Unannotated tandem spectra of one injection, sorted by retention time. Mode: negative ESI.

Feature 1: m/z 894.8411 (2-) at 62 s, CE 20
112.9852 61
180.9725 24
248.9597 100
316.9471 85
384.9340 52
452.9218 50
520.9086 49
588.8960 56
656.8832 50
724.8705 53
792.8572 63
793.8608 6
860.8444 55
861.8486 6
928.8309 50
996.8184 36
1064.8053 21
1132.7924 11

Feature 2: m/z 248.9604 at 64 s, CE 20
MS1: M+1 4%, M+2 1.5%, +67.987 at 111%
44.9979 35
112.9853 100

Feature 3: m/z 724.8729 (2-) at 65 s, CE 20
112.9852 13
180.9725 7
248.9596 40
316.9469 100
317.9505 2
384.9337 66
385.9372 2
452.9214 54
453.9250 2
520.9083 24
521.9117 1
588.8957 11
656.8830 6
724.8701 4
792.8566 2

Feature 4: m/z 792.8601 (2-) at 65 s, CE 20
112.9852 14
180.9726 6
248.9597 43
316.9471 58
317.9505 2
384.9340 100
385.9373 3
452.9217 73
453.9254 3
520.9086 51
521.9122 3
588.8962 25
589.8994 1
656.8835 12
724.8708 9
792.8574 8
860.8449 5
928.8320 3

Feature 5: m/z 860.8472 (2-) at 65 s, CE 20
112.9852 15
180.9725 7
248.9597 34
316.9471 61
384.9339 56
452.9216 100
453.9252 1
520.9086 70
521.9120 2
588.8960 45
656.8834 18
724.8707 15
792.8575 14
793.8616 1
860.8447 12
928.8314 9
996.8185 6
1064.8058 3

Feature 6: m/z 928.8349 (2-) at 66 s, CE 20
112.9852 42
180.9725 14
238.9310 10
248.9597 47
306.9184 6
316.9472 46
384.9337 66
452.9213 73
520.9081 100
588.8953 68
656.8824 29
724.7288 10
724.8707 13
792.7158 6
792.8576 9
860.8454 8
928.8306 7
996.8179 7

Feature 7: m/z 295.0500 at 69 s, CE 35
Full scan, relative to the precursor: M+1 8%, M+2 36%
79.9570 4
92.9277 8
94.9247 15
106.9805 1
237.0909 100
238.0941 1

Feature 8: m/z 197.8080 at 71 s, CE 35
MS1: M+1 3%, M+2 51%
160.8419 39
162.8389 100
197.8078 3

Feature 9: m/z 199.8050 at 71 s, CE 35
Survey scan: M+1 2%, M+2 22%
162.8389 100
164.8358 87
199.8048 4

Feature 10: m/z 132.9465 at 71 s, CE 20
78.9588 16
96.9693 100

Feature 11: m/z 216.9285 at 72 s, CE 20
78.9588 26
96.9219 4
96.9693 100
198.9174 2

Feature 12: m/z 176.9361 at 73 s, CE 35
78.9186 2
78.9588 100
158.9250 3

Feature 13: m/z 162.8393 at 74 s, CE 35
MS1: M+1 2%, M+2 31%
40.0550 6
62.0786 7
94.9248 43
105.9857 6
113.0402 6
126.1248 7
162.8387 100

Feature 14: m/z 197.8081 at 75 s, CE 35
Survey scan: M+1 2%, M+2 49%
160.8420 39
162.8389 100
197.8079 3

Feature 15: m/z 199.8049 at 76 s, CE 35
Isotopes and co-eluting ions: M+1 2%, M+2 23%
162.8389 100
164.8358 86
199.8049 3

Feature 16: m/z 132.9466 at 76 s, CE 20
78.9588 16
96.9693 100

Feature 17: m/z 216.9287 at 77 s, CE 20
78.9588 27
96.9219 4
96.9693 100
198.9174 2

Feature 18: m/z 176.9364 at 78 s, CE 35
78.9587 100
92.9954 2
116.9282 3
141.8678 1
158.9249 2

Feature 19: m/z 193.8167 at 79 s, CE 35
78.9588 1
158.8465 100
193.8153 2

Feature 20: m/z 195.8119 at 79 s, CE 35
96.9694 1
158.8466 2
160.8419 100
195.8109 2

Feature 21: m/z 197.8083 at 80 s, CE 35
160.8419 40
162.8389 100
197.8077 3

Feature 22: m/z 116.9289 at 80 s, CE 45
99.9254 100
116.9281 6

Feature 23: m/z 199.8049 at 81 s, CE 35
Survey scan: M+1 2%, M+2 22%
162.8389 100
164.8359 84
199.8048 4

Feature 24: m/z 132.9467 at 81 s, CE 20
78.9588 15
96.9693 100

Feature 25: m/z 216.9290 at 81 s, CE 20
78.9588 27
96.9218 7
96.9693 100
127.8700 1
198.9174 2

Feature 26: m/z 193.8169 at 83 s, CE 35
78.9588 1
158.8465 100
193.8156 2

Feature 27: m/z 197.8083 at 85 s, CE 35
160.8419 38
162.8389 100
197.8077 3

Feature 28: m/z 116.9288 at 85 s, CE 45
99.9255 100
116.9282 6

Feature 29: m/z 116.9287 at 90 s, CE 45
99.9255 100
116.9282 6

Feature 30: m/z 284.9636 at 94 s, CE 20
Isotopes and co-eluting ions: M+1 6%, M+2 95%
123.8776 2
125.8730 100
160.8419 9
248.9865 1

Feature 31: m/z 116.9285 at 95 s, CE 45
99.9255 100
116.9282 6

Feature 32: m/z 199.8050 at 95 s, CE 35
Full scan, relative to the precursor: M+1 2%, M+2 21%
41.0392 3
78.9587 5
93.9089 16
99.9255 5
109.9036 10
114.9512 6
121.9324 3
124.1567 3
147.1682 3
162.8387 100
164.8357 94
167.1535 3
199.8036 3

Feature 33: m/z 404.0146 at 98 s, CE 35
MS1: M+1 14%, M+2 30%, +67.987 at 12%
78.9587 100
96.9692 37
134.0467 15
138.9797 3
150.9796 5
192.9902 4
211.0006 10
346.0551 17
347.0585 1

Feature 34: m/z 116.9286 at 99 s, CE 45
99.9255 100
116.9282 6

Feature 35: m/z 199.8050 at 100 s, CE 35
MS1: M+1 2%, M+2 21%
42.9687 1
78.9588 3
93.0343 2
93.9090 17
98.9565 3
99.9564 3
109.9037 8
110.9105 3
114.9513 5
115.9512 5
126.9222 2
142.9461 2
143.9463 2
162.8389 100
164.8359 96
199.8047 3

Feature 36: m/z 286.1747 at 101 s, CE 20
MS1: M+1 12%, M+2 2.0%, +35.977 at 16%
101.0241 10
124.1215 100
166.1320 3
196.1425 5

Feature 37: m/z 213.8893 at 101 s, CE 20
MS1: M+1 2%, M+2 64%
125.8728 100

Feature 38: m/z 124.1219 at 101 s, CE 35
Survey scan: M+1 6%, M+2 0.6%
41.9119 6
44.0737 5
44.9979 10
74.0878 7
78.0007 5
79.9570 49
87.9250 84
90.9807 6
99.1290 8
105.9357 14
124.1215 100

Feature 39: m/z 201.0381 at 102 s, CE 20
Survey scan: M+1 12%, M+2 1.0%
43.0186 1
89.0241 100

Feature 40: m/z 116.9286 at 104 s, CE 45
99.9255 100
116.9282 6

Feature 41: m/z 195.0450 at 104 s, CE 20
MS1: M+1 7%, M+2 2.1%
60.0533 9
61.0596 6
87.0087 3
87.0420 15
88.0150 33
88.0483 44
89.0212 64
89.0545 17
90.0275 12
96.9696 5
112.0150 42
113.0212 100
114.0275 68
131.0318 3
132.0381 8
133.0443 3
160.8420 7
195.0447 9

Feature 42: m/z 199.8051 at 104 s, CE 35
55.0306 2
61.0722 2
78.9588 5
93.9090 4
95.8771 2
99.9256 3
99.9561 2
109.9031 3
114.9514 3
115.9514 3
142.0342 2
159.8902 2
162.8389 100
164.8359 87
199.8045 3

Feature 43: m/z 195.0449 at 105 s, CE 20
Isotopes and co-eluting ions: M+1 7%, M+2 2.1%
87.0418 8
88.0148 25
88.0452 14
88.0481 21
89.0182 21
89.0211 42
89.0514 39
89.0545 8
90.0244 45
90.0577 17
112.0148 8
113.0182 39
113.0215 13
114.0244 100
115.0307 70
124.1216 20
133.0413 9
160.8419 70

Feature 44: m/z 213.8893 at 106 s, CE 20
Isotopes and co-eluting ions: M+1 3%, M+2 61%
125.8728 100
149.6126 1
149.6247 1

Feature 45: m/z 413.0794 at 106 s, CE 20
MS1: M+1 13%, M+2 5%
112.0148 1
113.0210 3
114.0273 4
195.0444 100
196.0481 3

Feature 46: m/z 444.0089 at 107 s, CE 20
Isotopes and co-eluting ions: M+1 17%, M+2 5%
133.9972 4
159.9765 15
165.9869 3
178.0535 31
187.9712 12
203.9660 65
204.9738 14
206.0150 9
221.9767 8
222.0432 24
232.9686 3
250.0047 2
265.9664 4
266.0329 100
267.0357 4
292.0123 25
310.0229 10
337.9846 5

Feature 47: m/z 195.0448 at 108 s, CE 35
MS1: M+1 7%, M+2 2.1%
60.0531 27
61.0594 16
78.9587 72
87.0417 22
88.0148 43
88.0480 50
89.0210 100
89.0543 31
90.0189 25
90.0523 19
91.0253 48
112.0146 19
113.0210 47
114.0273 28
115.0252 24
116.0315 23
160.8416 21
162.8387 43

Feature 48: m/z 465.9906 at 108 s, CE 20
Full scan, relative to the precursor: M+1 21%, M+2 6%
203.9655 4
221.0353 12
221.9764 9
243.9581 5
261.9686 21
262.9740 5
272.0194 19
288.0146 91
289.0173 4
306.0252 9
311.9814 6
316.0093 11
323.9245 6
332.0043 100
333.0078 8
359.9987 5
375.9937 28
422.0002 5

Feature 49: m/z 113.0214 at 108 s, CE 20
44.9979 3
68.9955 100

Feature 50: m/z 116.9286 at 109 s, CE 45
99.9255 100
116.9282 6

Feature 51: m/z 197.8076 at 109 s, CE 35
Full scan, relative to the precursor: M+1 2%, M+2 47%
60.0531 10
61.0594 9
88.0148 16
88.0481 20
89.0211 36
89.0544 10
90.0190 8
91.0253 17
91.9119 25
107.9068 12
112.0148 8
113.0210 15
113.9551 7
114.0273 10
115.0252 10
116.0316 7
160.8419 40
162.8389 100

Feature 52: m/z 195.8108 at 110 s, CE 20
59.0468 4
60.0531 10
61.0594 6
87.0418 15
88.0148 35
88.0481 45
89.0210 68
89.0515 4
89.0543 18
90.0244 4
90.0273 13
111.0085 3
112.0148 44
113.0210 100
114.0272 62
115.0306 7
132.0378 7
160.8418 5

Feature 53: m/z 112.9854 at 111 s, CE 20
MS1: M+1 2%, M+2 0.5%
68.9955 100
112.9853 3

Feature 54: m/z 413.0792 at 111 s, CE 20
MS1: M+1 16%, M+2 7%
112.0147 2
113.0210 4
114.0273 4
195.0444 100
196.0485 3

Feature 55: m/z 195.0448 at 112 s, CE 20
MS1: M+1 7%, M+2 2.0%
59.0468 3
60.0531 8
61.0594 5
87.0085 3
87.0418 15
88.0148 32
88.0481 43
89.0211 64
89.0543 19
90.0273 12
112.0148 41
113.0210 100
114.0273 66
131.0315 3
132.0379 7
133.0442 3
160.8419 4
195.0446 9

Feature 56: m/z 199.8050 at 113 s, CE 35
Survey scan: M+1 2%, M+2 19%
59.9760 3
62.9919 3
64.9395 3
76.9183 3
93.9089 17
98.9566 6
99.9564 9
109.9036 10
110.9104 4
113.8999 3
114.9514 9
115.9512 11
133.9019 3
135.1000 3
143.9466 3
162.8389 100
164.8358 89
199.8056 3

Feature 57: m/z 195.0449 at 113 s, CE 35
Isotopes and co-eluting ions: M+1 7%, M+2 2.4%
60.0531 4
61.0594 3
78.9587 9
88.0148 11
88.0451 5
88.0481 8
89.0181 9
89.0211 23
89.0514 12
90.0244 20
90.0274 3
90.0577 6
91.0307 4
113.0181 6
114.0244 14
115.0307 12
158.8463 3
160.8419 100

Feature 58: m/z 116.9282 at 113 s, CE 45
99.9254 100
116.9281 6

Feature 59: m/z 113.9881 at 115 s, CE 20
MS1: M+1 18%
68.9955 100
69.9988 98
113.9886 7

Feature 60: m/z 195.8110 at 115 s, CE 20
60.0531 9
61.0594 7
87.0418 18
88.0148 40
88.0481 50
89.0211 73
89.0515 4
89.0544 22
90.0244 4
90.0273 14
112.0148 45
113.0211 100
114.0273 69
115.0307 7
128.0350 5
132.0380 8
160.8419 33
195.8109 14

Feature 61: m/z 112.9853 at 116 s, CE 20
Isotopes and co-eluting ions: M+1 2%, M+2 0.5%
68.9955 100
112.9853 3

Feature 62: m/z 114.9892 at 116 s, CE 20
68.9955 100
69.9988 3
97.9310 1
114.9894 3

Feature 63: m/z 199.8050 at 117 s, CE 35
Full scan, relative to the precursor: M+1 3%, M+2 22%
50.9327 3
66.9436 3
93.9089 18
98.9565 8
99.9255 3
99.9564 10
109.9036 10
110.9107 5
114.9515 8
115.9513 12
142.9466 3
161.9734 3
162.8389 100
164.8359 98
171.0692 3
199.8051 7

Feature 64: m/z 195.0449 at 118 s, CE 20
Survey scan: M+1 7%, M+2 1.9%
59.0468 3
60.0531 9
61.0594 5
87.0085 3
87.0418 15
88.0148 32
88.0481 45
89.0211 62
89.0543 18
90.0273 11
96.9693 8
104.9287 4
112.0148 40
113.0211 100
114.0273 66
132.0379 7
160.8418 18
195.0446 9

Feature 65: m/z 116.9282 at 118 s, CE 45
99.9255 100
116.9282 6

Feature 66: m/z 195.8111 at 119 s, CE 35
44.0248 2
60.0531 8
61.0594 7
67.0187 2
68.0250 2
87.0418 8
88.0148 23
88.0481 25
89.0211 54
89.0515 3
89.0544 13
90.0245 3
90.0274 9
112.0148 9
113.0210 26
114.0273 20
128.0351 83
160.8419 100

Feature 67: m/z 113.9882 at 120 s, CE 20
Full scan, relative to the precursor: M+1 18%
68.9955 100
69.9988 99
113.9887 6

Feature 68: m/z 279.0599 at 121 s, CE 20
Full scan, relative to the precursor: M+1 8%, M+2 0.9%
128.0349 100
279.0592 3

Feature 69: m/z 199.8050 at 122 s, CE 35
82.0290 2
93.9089 14
98.9563 6
99.9254 2
99.9563 8
109.9037 9
110.9105 2
114.9514 7
115.9511 7
131.0470 3
162.8388 100
164.8358 88
199.8047 3

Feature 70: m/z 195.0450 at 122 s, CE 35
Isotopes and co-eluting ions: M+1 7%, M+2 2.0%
45.0312 4
59.0468 5
60.0531 16
61.0594 14
68.0250 6
78.9588 9
87.0418 16
88.0148 48
88.0481 50
89.0210 100
89.0543 25
90.0273 17
96.9694 10
104.9287 6
112.0148 18
113.0210 50
114.0273 39
160.8419 64

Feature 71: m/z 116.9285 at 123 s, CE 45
99.9255 100
116.9282 6

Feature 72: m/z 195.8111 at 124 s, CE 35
59.0468 2
60.0531 7
61.0594 6
68.0250 2
87.0418 7
88.0148 17
88.0481 19
89.0210 42
89.0543 10
90.0244 2
90.0273 7
112.0148 8
113.0210 19
114.0273 15
128.0350 24
158.8466 3
160.8419 100
195.8108 3

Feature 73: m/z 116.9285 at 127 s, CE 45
99.9254 100
116.9281 7

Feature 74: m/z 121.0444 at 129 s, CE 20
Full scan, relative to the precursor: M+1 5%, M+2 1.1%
77.0543 100
102.0273 5
121.0441 15

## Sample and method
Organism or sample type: Homo sapiens
Instrument: Thermo Orbitrap Fusion Lumos Tribrid
Study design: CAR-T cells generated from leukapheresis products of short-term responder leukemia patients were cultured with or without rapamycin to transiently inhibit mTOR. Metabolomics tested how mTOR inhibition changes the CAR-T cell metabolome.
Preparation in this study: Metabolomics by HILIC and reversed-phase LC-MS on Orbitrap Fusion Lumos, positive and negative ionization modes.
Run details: material: CAR-T cells; health: leukemia, short-term responder to CD19 CAR T therapy; treatment: untreated control; method: reversed-phase negative mode
Data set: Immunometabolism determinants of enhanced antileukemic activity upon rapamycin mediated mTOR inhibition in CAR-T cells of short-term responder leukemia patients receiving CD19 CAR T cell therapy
